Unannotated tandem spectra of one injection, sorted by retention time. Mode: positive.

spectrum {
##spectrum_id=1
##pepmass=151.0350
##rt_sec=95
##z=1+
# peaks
(100.025,11%)
(101.025,37%)
(105.004,12%)
(106.004,27%)
(107.960,17%)
(119.036,29%)
(124.015,12%)
(128.019,19%)
(129.020,100%)
(147.031,42%)
}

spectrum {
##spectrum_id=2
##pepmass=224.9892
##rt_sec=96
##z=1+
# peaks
(135.999,4%)
(154.010,4%)
(163.994,10%)
(190.988,5%)
(191.989,34%)
(201.974,5%)
(218.983,9%)
(219.984,100%)
}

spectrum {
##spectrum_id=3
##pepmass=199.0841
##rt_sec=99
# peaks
(84.960,100%)
(102.971,42%)
(120.981,46%)
(132.966,5%)
(138.991,10%)
(150.976,7%)
(160.961,6%)
(178.971,11%)
(188.955,6%)
(199.084,10%)
}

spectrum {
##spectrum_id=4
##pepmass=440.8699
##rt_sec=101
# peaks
(90.977,13%)
(106.951,13%)
(122.925,8%)
(170.811,5%)
(191.076,100%)
(236.907,9%)
(237.069,73%)
(304.895,23%)
(305.057,32%)
(373.044,20%)
}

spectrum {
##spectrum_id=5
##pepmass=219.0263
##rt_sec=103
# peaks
(82.945,100%)
(84.081,6%)
(90.977,24%)
(159.050,14%)
(177.061,8%)
}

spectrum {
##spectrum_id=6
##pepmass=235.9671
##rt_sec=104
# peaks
(62.982,15%)
(98.098,4%)
(120.003,47%)
(149.011,17%)
(160.011,4%)
(178.008,18%)
(199.990,100%)
(213.044,5%)
}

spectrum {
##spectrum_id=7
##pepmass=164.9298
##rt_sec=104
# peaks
(62.983,30%)
(103.095,2%)
(104.993,2%)
(121.007,1%)
(121.105,4%)
(164.930,100%)
}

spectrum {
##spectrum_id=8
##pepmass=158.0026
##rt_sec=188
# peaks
(72.938,5%)
(97.008,32%)
(106.992,16%)
(112.075,4%)
(125.002,100%)
}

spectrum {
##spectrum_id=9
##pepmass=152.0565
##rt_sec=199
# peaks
(82.918,4%)
(101.141,4%)
(107.960,8%)
(152.056,100%)
}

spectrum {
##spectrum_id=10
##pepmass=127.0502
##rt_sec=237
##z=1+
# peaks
(55.055,17%)
(82.066,100%)
(85.048,15%)
(87.054,10%)
(100.077,12%)
(105.132,11%)
(110.043,21%)
(111.027,71%)
}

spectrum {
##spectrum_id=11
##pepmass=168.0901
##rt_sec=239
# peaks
(103.055,4%)
(120.081,100%)
(121.084,26%)
(122.088,83%)
(133.055,5%)
(168.091,8%)
}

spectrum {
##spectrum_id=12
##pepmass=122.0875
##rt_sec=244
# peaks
(54.910,2%)
(92.058,3%)
(93.062,4%)
(103.925,3%)
(105.061,20%)
(116.966,19%)
(122.088,100%)
}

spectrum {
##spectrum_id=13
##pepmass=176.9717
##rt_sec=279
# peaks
(78.926,5%)
(132.080,15%)
(160.075,100%)
(170.108,7%)
(170.165,6%)
}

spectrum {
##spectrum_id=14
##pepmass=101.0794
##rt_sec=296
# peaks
(55.055,100%)
(59.050,32%)
(83.050,20%)
(101.079,40%)
}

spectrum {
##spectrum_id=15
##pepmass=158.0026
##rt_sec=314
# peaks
(97.008,30%)
(106.992,13%)
(125.003,100%)
(158.003,5%)
}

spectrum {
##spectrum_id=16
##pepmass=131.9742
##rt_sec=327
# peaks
(69.071,4%)
(72.938,4%)
(86.097,100%)
(90.904,24%)
(108.914,4%)
(122.019,6%)
(126.924,6%)
}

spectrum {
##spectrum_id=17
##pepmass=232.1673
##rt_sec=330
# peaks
(55.055,6%)
(72.081,100%)
(73.085,51%)
(86.097,56%)
(87.100,44%)
(132.102,5%)
(133.106,5%)
(186.168,5%)
}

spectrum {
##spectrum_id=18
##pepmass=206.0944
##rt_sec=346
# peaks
(119.069,6%)
(145.084,10%)
(146.060,15%)
(147.063,49%)
(160.095,8%)
(189.074,100%)
}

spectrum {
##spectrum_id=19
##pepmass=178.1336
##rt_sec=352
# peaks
(53.976,3%)
(56.966,5%)
(88.022,13%)
(104.053,4%)
(114.882,4%)
(135.092,4%)
(145.855,4%)
(172.953,15%)
(178.134,100%)
}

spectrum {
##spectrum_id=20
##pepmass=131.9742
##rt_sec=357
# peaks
(62.930,5%)
(72.938,5%)
(86.097,100%)
(90.904,23%)
(90.948,6%)
(108.914,5%)
(108.959,6%)
(121.966,6%)
(122.019,7%)
(126.925,8%)
}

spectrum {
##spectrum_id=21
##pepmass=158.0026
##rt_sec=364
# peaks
(97.008,30%)
(106.992,13%)
(125.002,100%)
}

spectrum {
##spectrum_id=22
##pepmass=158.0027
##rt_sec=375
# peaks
(97.008,31%)
(106.992,18%)
(125.002,100%)
}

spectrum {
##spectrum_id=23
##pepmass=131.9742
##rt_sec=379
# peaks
(72.938,5%)
(86.097,100%)
(90.904,36%)
(90.948,5%)
(99.004,7%)
(108.914,7%)
(113.964,7%)
(121.966,6%)
(126.924,5%)
(131.974,8%)
}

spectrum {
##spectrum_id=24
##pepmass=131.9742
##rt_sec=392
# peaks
(62.930,4%)
(86.097,100%)
(90.904,34%)
(108.914,7%)
(121.967,8%)
(122.019,6%)
(126.924,6%)
}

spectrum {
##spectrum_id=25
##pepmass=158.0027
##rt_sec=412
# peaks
(97.008,23%)
(106.992,16%)
(125.003,100%)
}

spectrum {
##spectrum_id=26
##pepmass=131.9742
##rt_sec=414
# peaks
(62.930,5%)
(72.938,5%)
(86.097,100%)
(90.904,41%)
(90.948,7%)
(99.004,5%)
(108.914,9%)
(122.019,7%)
(126.924,10%)
(131.975,5%)
}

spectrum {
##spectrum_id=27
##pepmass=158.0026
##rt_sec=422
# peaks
(92.012,4%)
(97.008,29%)
(106.992,12%)
(125.003,100%)
}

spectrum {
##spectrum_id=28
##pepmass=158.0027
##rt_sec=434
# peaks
(97.008,32%)
(106.992,12%)
(125.003,100%)
}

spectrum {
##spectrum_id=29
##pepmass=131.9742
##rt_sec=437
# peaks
(62.930,6%)
(86.097,100%)
(90.904,36%)
(99.004,5%)
(108.914,9%)
(113.964,5%)
(121.966,9%)
(122.019,10%)
(126.924,10%)
(131.974,5%)
}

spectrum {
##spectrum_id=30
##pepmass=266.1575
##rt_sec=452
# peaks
(55.055,9%)
(71.030,7%)
(72.082,100%)
(73.085,36%)
(120.081,10%)
(121.084,10%)
(166.087,7%)
(167.089,7%)
(170.184,9%)
(266.157,13%)
}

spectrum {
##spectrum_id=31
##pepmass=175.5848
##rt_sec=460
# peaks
(54.965,33%)
(58.066,38%)
(88.975,30%)
(98.097,100%)
(113.071,46%)
(153.083,74%)
(159.076,39%)
}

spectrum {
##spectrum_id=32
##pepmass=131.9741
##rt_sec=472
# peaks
(62.930,7%)
(69.070,4%)
(86.097,100%)
(90.904,37%)
(92.012,5%)
(108.958,7%)
(113.963,4%)
(121.966,10%)
(122.019,7%)
(126.924,6%)
}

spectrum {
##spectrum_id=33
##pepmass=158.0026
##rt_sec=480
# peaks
(97.008,34%)
(106.992,15%)
(125.002,100%)
}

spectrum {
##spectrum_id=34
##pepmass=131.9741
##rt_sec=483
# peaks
(62.930,8%)
(69.071,5%)
(86.097,100%)
(90.904,35%)
(90.948,6%)
(108.959,5%)
(113.964,5%)
(121.966,7%)
(122.019,9%)
(126.924,7%)
}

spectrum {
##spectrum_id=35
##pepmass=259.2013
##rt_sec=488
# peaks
(82.066,15%)
(100.076,4%)
(156.138,100%)
(167.154,5%)
(195.149,50%)
(241.154,33%)
}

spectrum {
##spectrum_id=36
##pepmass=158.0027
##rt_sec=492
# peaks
(92.013,4%)
(97.008,38%)
(106.992,14%)
(125.002,100%)
}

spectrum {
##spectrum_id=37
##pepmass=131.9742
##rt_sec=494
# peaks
(62.930,7%)
(86.097,100%)
(90.904,42%)
(90.948,6%)
(97.009,6%)
(108.914,7%)
(121.966,9%)
(122.019,10%)
(126.924,9%)
(131.975,6%)
}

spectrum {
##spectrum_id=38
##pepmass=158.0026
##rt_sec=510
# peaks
(69.071,5%)
(97.008,33%)
(97.065,18%)
(106.992,21%)
(125.003,100%)
}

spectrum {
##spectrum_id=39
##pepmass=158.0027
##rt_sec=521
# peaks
(97.008,30%)
(106.992,18%)
(125.003,100%)
}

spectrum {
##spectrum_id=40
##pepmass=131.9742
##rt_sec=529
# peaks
(86.097,100%)
(90.904,45%)
(90.948,6%)
(99.004,8%)
(108.914,8%)
(113.964,6%)
(121.966,6%)
(122.019,8%)
(126.924,9%)
}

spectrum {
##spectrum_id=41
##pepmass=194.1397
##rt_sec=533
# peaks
(58.066,2%)
(88.904,3%)
(135.044,11%)
(149.060,4%)
(188.924,7%)
(194.140,100%)
}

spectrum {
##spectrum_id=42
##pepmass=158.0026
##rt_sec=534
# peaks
(97.008,30%)
(106.992,14%)
(125.002,100%)
}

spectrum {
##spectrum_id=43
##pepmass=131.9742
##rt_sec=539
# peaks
(62.930,11%)
(86.097,100%)
(90.904,53%)
(90.949,8%)
(98.008,6%)
(108.914,11%)
(121.966,14%)
(122.019,10%)
(126.924,11%)
(131.974,6%)
}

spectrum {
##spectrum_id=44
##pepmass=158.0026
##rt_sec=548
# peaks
(97.008,30%)
(106.992,15%)
(125.002,100%)
}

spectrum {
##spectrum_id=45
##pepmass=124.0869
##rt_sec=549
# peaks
(55.935,6%)
(90.948,5%)
(95.050,16%)
(96.053,100%)
(106.048,4%)
(124.087,66%)
}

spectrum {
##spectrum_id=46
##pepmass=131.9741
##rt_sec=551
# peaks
(62.930,9%)
(72.082,6%)
(86.097,100%)
(90.904,45%)
(97.010,10%)
(108.914,7%)
(121.966,12%)
(122.020,9%)
(126.924,9%)
(131.974,5%)
}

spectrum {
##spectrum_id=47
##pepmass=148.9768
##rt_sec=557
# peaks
(65.039,43%)
(105.997,19%)
(110.841,20%)
(111.044,29%)
(121.028,100%)
}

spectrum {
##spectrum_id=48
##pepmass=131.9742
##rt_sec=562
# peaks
(62.930,15%)
(72.938,5%)
(86.097,100%)
(90.904,51%)
(97.010,6%)
(99.004,5%)
(108.914,9%)
(121.966,9%)
(122.019,16%)
(126.924,8%)
}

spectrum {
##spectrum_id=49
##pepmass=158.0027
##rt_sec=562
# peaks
(97.008,28%)
(106.992,11%)
(125.003,100%)
}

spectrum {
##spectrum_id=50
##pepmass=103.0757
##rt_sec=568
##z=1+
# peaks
(56.064,5%)
(59.050,100%)
(60.045,10%)
(103.075,24%)
}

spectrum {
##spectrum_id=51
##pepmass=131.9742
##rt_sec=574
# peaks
(62.930,11%)
(86.097,100%)
(90.904,50%)
(90.948,5%)
(99.004,6%)
(108.914,5%)
(121.966,9%)
(122.019,18%)
(126.924,12%)
}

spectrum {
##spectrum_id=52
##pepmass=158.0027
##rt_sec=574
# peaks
(97.008,30%)
(106.992,11%)
(125.002,100%)
}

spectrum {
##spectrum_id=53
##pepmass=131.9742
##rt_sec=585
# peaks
(62.930,11%)
(72.081,4%)
(86.097,100%)
(90.904,39%)
(108.914,5%)
(108.958,5%)
(121.966,12%)
(122.019,9%)
(126.925,6%)
(131.974,5%)
}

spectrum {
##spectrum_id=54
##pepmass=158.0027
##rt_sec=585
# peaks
(97.008,37%)
(106.992,15%)
(125.002,100%)
}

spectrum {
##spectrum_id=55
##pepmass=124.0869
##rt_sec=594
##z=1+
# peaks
(55.935,8%)
(72.085,4%)
(83.061,5%)
(108.056,4%)
(108.958,4%)
(124.087,100%)
}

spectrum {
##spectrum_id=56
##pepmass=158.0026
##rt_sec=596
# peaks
(97.008,31%)
(106.992,17%)
(125.003,100%)
}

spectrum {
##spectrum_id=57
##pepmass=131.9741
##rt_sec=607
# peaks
(62.930,8%)
(86.097,100%)
(90.904,43%)
(90.948,10%)
(97.010,8%)
(108.914,11%)
(121.966,14%)
(122.020,9%)
(126.924,12%)
(131.974,8%)
}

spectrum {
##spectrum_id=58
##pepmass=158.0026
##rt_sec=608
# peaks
(86.097,4%)
(97.008,31%)
(106.992,13%)
(125.002,100%)
}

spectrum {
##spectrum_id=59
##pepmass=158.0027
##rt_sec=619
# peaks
(97.008,35%)
(106.993,12%)
(125.003,100%)
}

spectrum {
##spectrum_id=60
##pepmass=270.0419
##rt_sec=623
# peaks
(58.982,6%)
(170.183,11%)
(229.015,13%)
(235.102,6%)
(247.026,100%)
(265.036,13%)
}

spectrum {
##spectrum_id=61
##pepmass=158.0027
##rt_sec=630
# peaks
(97.008,32%)
(106.992,17%)
(125.003,100%)
}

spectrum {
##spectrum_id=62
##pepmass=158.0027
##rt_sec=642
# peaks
(97.008,30%)
(106.992,13%)
(125.003,100%)
}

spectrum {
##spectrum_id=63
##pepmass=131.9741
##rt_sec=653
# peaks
(62.930,7%)
(69.071,7%)
(72.938,7%)
(86.097,100%)
(90.904,57%)
(90.948,7%)
(108.914,10%)
(121.966,13%)
(122.019,15%)
(126.924,13%)
}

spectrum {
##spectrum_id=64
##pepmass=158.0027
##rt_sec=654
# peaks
(97.008,28%)
(106.992,16%)
(125.002,100%)
}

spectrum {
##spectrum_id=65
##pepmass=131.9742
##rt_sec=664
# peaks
(62.930,17%)
(72.938,9%)
(86.097,100%)
(90.904,54%)
(90.948,7%)
(97.010,12%)
(108.914,10%)
(121.966,22%)
(122.019,14%)
(126.924,13%)
}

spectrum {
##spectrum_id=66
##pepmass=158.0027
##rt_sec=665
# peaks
(97.008,29%)
(106.992,23%)
(125.002,100%)
}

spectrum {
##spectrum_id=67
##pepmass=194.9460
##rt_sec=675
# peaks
(117.034,12%)
(134.925,5%)
(135.044,4%)
(145.028,55%)
(149.059,10%)
(163.039,6%)
(168.966,7%)
(177.054,100%)
}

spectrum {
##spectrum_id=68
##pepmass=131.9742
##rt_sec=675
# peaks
(62.930,18%)
(86.097,100%)
(90.904,53%)
(90.948,5%)
(97.009,6%)
(99.004,9%)
(108.914,8%)
(121.966,17%)
(122.019,11%)
(126.924,18%)
}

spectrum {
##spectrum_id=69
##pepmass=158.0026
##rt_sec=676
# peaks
(97.008,34%)
(106.992,14%)
(125.002,100%)
}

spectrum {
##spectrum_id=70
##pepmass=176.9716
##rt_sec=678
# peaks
(55.044,4%)
(89.039,13%)
(117.034,41%)
(139.135,5%)
(142.814,4%)
(145.028,100%)
(149.059,29%)
(163.039,9%)
}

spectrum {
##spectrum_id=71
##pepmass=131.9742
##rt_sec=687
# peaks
(62.930,18%)
(86.097,100%)
(90.904,47%)
(90.948,10%)
(99.004,8%)
(100.025,7%)
(108.914,7%)
(121.966,20%)
(122.019,18%)
(126.924,9%)
}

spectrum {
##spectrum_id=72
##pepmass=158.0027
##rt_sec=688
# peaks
(97.008,31%)
(106.992,14%)
(125.002,100%)
}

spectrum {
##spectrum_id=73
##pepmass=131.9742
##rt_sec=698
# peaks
(62.930,24%)
(72.938,10%)
(86.097,100%)
(90.904,54%)
(99.004,13%)
(108.914,11%)
(113.963,8%)
(121.966,27%)
(122.019,21%)
(126.924,11%)
}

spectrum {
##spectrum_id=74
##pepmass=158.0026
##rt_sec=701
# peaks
(78.998,4%)
(97.008,35%)
(106.992,13%)
(125.002,100%)
}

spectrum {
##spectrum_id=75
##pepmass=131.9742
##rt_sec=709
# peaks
(62.930,18%)
(69.071,6%)
(86.097,100%)
(90.904,61%)
(90.948,9%)
(97.009,11%)
(108.914,11%)
(121.967,11%)
(122.019,18%)
(126.924,15%)
}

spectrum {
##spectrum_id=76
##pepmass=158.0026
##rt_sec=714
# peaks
(97.008,38%)
(106.992,16%)
(125.002,100%)
}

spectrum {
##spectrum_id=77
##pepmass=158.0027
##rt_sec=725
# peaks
(97.008,36%)
(106.992,11%)
(125.002,100%)
}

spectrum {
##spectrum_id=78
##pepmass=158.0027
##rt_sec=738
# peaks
(87.092,8%)
(97.008,31%)
(106.992,19%)
(125.003,100%)
}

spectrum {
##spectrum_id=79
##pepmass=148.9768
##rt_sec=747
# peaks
(65.039,27%)
(65.985,16%)
(121.029,100%)
(121.039,19%)
(121.967,20%)
(148.977,20%)
}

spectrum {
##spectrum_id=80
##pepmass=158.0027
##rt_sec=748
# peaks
(97.008,30%)
(106.992,18%)
(125.003,100%)
}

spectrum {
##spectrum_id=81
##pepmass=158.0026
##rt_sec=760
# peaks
(97.008,35%)
(106.992,12%)
(125.003,100%)
}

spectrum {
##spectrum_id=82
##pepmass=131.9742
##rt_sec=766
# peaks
(62.930,18%)
(72.938,7%)
(86.097,100%)
(90.904,61%)
(99.004,15%)
(100.025,7%)
(108.914,10%)
(121.966,25%)
(122.019,19%)
(126.924,10%)
}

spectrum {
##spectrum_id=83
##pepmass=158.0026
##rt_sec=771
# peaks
(97.008,32%)
(106.992,17%)
(125.002,100%)
}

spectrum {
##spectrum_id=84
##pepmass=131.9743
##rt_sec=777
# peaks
(62.930,14%)
(86.097,100%)
(90.904,74%)
(92.014,7%)
(97.009,12%)
(99.004,8%)
(108.914,11%)
(121.966,28%)
(122.019,22%)
(126.925,17%)
}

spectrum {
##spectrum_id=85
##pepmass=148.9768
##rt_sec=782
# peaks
(56.921,17%)
(65.039,27%)
(76.880,24%)
(93.909,21%)
(107.067,24%)
(121.028,100%)
}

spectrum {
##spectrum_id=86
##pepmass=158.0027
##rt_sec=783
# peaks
(97.008,33%)
(106.992,17%)
(125.002,100%)
}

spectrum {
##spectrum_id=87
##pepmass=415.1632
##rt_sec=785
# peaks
(52.080,6%)
(68.029,6%)
(89.060,15%)
(214.013,7%)
(227.059,26%)
(245.069,85%)
(263.080,100%)
(415.162,54%)
}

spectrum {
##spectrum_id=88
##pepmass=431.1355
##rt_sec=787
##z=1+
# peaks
(170.193,6%)
(187.005,8%)
(225.020,8%)
(261.042,100%)
(261.068,8%)
(279.052,8%)
(413.125,16%)
(431.133,36%)
}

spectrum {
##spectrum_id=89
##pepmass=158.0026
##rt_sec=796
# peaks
(97.008,40%)
(106.992,19%)
(125.002,100%)
}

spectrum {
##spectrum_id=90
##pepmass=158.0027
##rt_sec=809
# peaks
(97.008,33%)
(106.992,16%)
(125.003,100%)
(130.065,5%)
}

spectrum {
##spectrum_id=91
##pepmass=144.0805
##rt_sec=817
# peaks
(78.032,4%)
(80.116,4%)
(84.961,11%)
(102.970,4%)
(116.972,13%)
(121.966,11%)
(144.080,100%)
}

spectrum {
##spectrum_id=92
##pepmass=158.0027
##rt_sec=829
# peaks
(97.008,32%)
(106.992,15%)
(125.003,100%)
}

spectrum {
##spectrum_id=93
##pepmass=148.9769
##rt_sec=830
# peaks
(86.092,16%)
(121.029,100%)
(121.040,20%)
(131.068,19%)
}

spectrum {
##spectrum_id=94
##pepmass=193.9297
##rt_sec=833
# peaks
(58.066,17%)
(131.975,17%)
(133.926,15%)
(135.044,100%)
(149.059,35%)
(167.968,34%)
(188.924,79%)
(193.930,34%)
}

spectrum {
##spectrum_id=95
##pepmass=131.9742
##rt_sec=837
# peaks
(62.930,15%)
(86.097,100%)
(90.904,67%)
(92.011,12%)
(97.010,25%)
(99.003,13%)
(108.914,10%)
(121.966,15%)
(122.019,29%)
(126.924,21%)
}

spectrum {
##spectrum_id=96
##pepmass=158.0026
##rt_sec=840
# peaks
(97.008,32%)
(106.992,17%)
(125.003,100%)
}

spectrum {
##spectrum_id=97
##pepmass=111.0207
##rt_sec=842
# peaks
(55.055,9%)
(78.995,29%)
(88.005,62%)
(97.010,100%)
(106.004,8%)
(106.015,25%)
(111.021,46%)
}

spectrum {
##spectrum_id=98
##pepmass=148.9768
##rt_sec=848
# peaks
(65.039,11%)
(87.092,100%)
(88.096,14%)
(92.010,18%)
(121.028,32%)
}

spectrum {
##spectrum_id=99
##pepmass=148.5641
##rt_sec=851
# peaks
(65.039,6%)
(84.045,5%)
(87.092,100%)
(93.035,5%)
(121.028,16%)
(121.064,5%)
}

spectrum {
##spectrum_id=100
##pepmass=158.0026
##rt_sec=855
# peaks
(97.008,33%)
(106.992,19%)
(125.003,100%)
}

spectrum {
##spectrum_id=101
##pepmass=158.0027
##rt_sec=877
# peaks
(97.002,5%)
(97.008,38%)
(106.992,20%)
(125.002,100%)
}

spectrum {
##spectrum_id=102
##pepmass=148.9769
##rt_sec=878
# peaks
(65.039,15%)
(70.049,10%)
(93.071,17%)
(101.090,12%)
(105.034,100%)
(121.029,63%)
(121.039,14%)
(122.908,11%)
(132.925,15%)
}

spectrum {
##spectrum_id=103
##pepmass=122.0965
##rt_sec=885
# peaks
(72.087,4%)
(94.066,5%)
(116.966,19%)
(122.096,100%)
}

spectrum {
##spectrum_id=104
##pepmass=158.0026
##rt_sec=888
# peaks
(97.008,27%)
(106.992,18%)
(125.002,100%)
}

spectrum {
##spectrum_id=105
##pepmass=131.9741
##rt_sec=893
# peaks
(55.019,10%)
(56.966,13%)
(62.930,15%)
(86.097,100%)
(90.904,76%)
(97.010,10%)
(99.003,17%)
(121.966,14%)
(122.019,29%)
(126.924,14%)
}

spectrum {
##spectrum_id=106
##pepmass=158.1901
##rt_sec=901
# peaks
(55.935,5%)
(57.071,3%)
(97.008,17%)
(106.992,9%)
(125.003,58%)
(128.950,3%)
(135.945,3%)
(146.961,6%)
(158.190,100%)
}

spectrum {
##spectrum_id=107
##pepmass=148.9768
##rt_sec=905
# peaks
(63.034,19%)
(65.040,19%)
(79.055,21%)
(105.034,36%)
(121.029,100%)
(121.038,20%)
(136.849,18%)
}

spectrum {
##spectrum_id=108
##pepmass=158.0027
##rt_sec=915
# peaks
(57.071,4%)
(71.086,5%)
(97.008,30%)
(106.992,18%)
(125.002,100%)
}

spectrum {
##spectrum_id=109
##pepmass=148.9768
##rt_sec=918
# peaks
(50.060,11%)
(68.022,19%)
(85.887,13%)
(105.034,33%)
(121.029,100%)
(131.974,16%)
(143.119,16%)
}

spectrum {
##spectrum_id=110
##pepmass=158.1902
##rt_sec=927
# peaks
(55.935,10%)
(97.008,41%)
(106.992,15%)
(125.003,100%)
(128.951,5%)
(158.190,43%)
}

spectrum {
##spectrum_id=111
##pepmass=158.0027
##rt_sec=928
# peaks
(97.008,40%)
(106.992,13%)
(125.002,100%)
}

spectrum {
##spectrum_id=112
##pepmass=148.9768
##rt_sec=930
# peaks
(65.039,48%)
(90.064,20%)
(121.028,100%)
(146.966,22%)
}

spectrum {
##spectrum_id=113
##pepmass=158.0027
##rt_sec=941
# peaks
(97.008,28%)
(106.992,18%)
(125.003,100%)
}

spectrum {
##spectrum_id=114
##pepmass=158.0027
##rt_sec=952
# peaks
(97.008,32%)
(106.992,15%)
(125.003,100%)
}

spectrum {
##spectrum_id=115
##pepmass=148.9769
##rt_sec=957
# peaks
(57.005,13%)
(65.039,25%)
(121.028,100%)
(121.966,17%)
}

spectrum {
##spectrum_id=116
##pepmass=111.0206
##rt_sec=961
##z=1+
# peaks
(55.055,4%)
(69.071,4%)
(78.995,35%)
(83.050,5%)
(88.005,46%)
(97.010,100%)
(106.015,17%)
(111.021,46%)
}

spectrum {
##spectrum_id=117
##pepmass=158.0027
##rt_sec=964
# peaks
(97.008,31%)
(106.992,14%)
(125.003,100%)
}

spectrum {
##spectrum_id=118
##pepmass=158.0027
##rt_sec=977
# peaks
(92.010,5%)
(97.008,33%)
(106.992,15%)
(125.003,100%)
}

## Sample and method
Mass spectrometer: Q Exactive
Method: iterative inclusion list acquisition
Material: sewage sludge
Project: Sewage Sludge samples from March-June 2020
